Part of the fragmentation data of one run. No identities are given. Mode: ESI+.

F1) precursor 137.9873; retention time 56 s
56.9646 27
63.9975 7
67.9927 11
68.9907 5
74.9750 9
76.9979 55
77.9958 25
79.0209 19
81.0167 7
86.0032 100
87.0011 43
95.0085 20
96.0064 9

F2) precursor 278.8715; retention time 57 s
61.0104 100
62.0182 16
140.9657 9
149.0231 10
150.9506 9
158.9761 8
167.0851 4
201.0465 4
218.9797 6
219.0571 53

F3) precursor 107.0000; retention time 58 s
56.9646 40
62.9896 9
63.9975 26
67.9927 7
74.9750 5
76.9979 41
79.0208 16
86.0032 100
95.0085 29

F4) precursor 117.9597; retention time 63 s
58.0652 100
59.0731 67
59.9304 4
76.9331 9
94.9439 5

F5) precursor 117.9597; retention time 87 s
58.0648 100
59.0727 65
59.9299 4
76.9326 10
94.9431 5

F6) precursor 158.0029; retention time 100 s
53.9392 7
60.9866 9
70.9419 9
74.9377 7
75.9355 10
78.9972 100
88.9527 4
93.9462 7
97.0079 78
106.9922 23
111.9684 4
125.0030 8

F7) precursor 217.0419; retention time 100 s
60.0553 59
61.0524 7
61.0588 5
65.0383 19
66.0416 24
84.9593 10
93.0333 5
94.0364 15
109.0278 20
110.0314 38
111.0437 46
112.0470 100
121.0393 21
122.0427 39
148.1241 5
156.9950 25
157.9981 55
173.1029 4

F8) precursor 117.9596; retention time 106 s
58.0649 100
59.0727 65
59.9300 4
76.9326 8
94.9432 4

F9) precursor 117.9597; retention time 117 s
58.0649 100
59.0727 67
59.9300 4
76.9327 8
94.9432 5

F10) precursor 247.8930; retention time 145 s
55.9342 7
56.9646 8
84.9593 9
102.9695 5
110.0597 43
111.0631 16
117.0567 5
123.0676 6
131.9736 6
134.0597 100
152.0702 37
153.0738 18
165.9710 8
166.0161 6
206.9984 7
208.0289 12
209.0314 6
209.9511 5

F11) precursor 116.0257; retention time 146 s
55.9341 5
56.9346 4
56.9645 100
57.9345 28
70.0648 6
74.9372 65
92.9477 35
108.0440 5
109.0518 28

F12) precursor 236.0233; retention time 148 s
56.9645 11
84.9592 100
102.9698 24
120.9804 6
134.0594 24
208.0280 7

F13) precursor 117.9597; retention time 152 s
58.0649 100
59.0727 69
76.9327 7

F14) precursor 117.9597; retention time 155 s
58.0649 100
59.0727 67
76.9327 7

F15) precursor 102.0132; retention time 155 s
56.9646 100

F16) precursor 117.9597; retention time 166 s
58.0649 100
59.0727 65
76.9326 6

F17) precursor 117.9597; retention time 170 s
58.0649 100
59.0727 65
76.9326 6

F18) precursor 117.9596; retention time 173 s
58.0653 100
59.0731 67
76.9331 7

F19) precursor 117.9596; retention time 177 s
58.0649 100
59.0727 67
76.9326 6

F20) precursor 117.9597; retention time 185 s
58.0649 100
59.0727 67
76.9327 6

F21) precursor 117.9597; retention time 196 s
58.0649 100
59.0727 68
76.9326 6

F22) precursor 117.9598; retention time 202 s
58.0649 100
59.0727 68
76.9327 6

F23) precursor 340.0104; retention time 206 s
82.0526 8
155.0693 10
172.1506 5
193.0730 27
194.0809 100

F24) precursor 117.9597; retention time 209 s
58.0649 100
59.0727 66
76.9326 6

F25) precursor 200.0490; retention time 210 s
55.9341 100
71.9290 4
72.9368 20
89.9395 5
90.9473 19
95.0488 13
96.9606 16
107.9500 12
113.9633 4
114.9712 10
128.9504 28
135.9450 15

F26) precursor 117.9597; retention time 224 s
58.0649 100
59.0727 65
76.9326 5

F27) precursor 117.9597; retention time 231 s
58.0649 100
59.0727 66
76.9327 5

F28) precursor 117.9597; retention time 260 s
58.0649 100
59.0727 65
76.9326 4

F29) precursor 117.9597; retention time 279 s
58.0652 100
59.0731 68
76.9331 6

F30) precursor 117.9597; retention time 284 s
58.0649 100
59.0727 67
76.9327 5

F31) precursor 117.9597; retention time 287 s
58.0649 100
59.0727 68
76.9327 5

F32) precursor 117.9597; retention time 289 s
58.0649 100
59.0727 66
76.9327 5

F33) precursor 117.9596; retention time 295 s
58.0649 100
59.0727 65
76.9326 5

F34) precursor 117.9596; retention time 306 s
58.0649 100
59.0727 66
76.9326 5

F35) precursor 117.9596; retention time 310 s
58.0649 100
59.0727 65

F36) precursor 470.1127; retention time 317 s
267.2829 6
319.1078 29
347.1022 100
348.1077 11

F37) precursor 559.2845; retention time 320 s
120.0805 100
121.0839 51
122.0873 11
136.0755 38
137.0791 35
138.0807 9
148.0756 7
177.1025 21
178.1052 24
179.1082 11
194.1013 8
221.0923 23
222.0951 19
223.0973 14
279.1172 19
280.1184 16
281.1218 13
519.7258 8

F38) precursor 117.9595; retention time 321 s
58.0649 100
59.0727 67
76.9326 4

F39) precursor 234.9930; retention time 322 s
55.9341 90
57.0698 10
95.0489 5
105.0330 100
167.9871 8
181.9662 6
199.9762 11

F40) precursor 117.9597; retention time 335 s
58.0649 100
59.0727 66
76.9326 4

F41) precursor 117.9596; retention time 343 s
58.0652 100
59.0730 65
76.9331 5

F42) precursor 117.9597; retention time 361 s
58.0648 100
59.0726 66
76.9326 4

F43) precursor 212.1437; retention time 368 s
53.9389 19
74.0055 6
79.0538 8
81.9799 6
88.9522 13
105.9536 8
110.0596 10
118.9626 7
119.0859 7
124.0751 12
196.1125 7
212.1434 100

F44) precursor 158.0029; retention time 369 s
53.9392 4
60.9866 8
74.9377 18
75.9356 15
78.9972 100
92.9484 12
93.9462 9
97.0079 75
106.9923 26
125.0030 6

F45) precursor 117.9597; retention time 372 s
58.0648 100
59.0727 68
76.9326 5

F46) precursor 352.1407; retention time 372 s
231.1002 100
263.0892 25
352.1407 26

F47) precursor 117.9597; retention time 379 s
58.0652 100
59.0730 65
76.9331 5

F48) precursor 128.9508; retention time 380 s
55.9343 11
60.0590 5
69.0444 100
69.9335 51
70.9416 15
87.9443 10
88.9519 10
105.9547 15
123.9653 8

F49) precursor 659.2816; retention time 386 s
150.0548 16
195.0652 100
281.1299 13
379.1663 39
411.1928 68
581.2462 4
593.2495 7
623.2624 31

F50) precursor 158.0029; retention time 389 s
53.9389 5
60.9862 9
74.9372 23
75.9350 14
78.9966 100
92.9477 10
93.9456 8
97.0072 68
106.9916 23
125.0020 6

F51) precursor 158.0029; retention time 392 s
53.9388 5
58.0649 4
60.9862 9
74.9372 19
75.9350 14
78.9966 100
92.9478 12
93.9456 10
97.0072 73
106.9915 26
125.0021 8

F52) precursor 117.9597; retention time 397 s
58.0649 100
59.0727 67
76.9327 4

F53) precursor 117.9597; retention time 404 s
58.0648 100
59.0727 65
76.9326 4

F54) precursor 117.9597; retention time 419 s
58.0652 100
59.0731 66
76.9331 4

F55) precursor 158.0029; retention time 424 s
53.9389 5
58.0648 4
60.9862 10
74.9371 27
75.9350 18
78.9966 100
92.9477 15
93.9455 12
97.0072 76
106.9915 27
115.9636 4
125.0022 8

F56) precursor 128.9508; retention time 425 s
52.9008 5
55.9342 13
69.0443 100
69.9336 37
70.9415 10
87.9444 11
88.9519 7
105.9548 11

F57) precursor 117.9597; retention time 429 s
58.0649 100
59.0727 68
76.9327 4

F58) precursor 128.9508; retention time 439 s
55.9341 19
69.0443 100
69.9335 44
70.9415 15
87.9439 6
88.9520 10
105.9548 10
123.9659 7

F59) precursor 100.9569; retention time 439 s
58.0287 11
59.0601 100
60.0440 9
61.0407 5

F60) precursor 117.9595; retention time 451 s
58.0649 100
59.0727 65
76.9327 5

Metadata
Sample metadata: method: Orbitrap ID-X, LC-MS/MS; run type: standard
Title: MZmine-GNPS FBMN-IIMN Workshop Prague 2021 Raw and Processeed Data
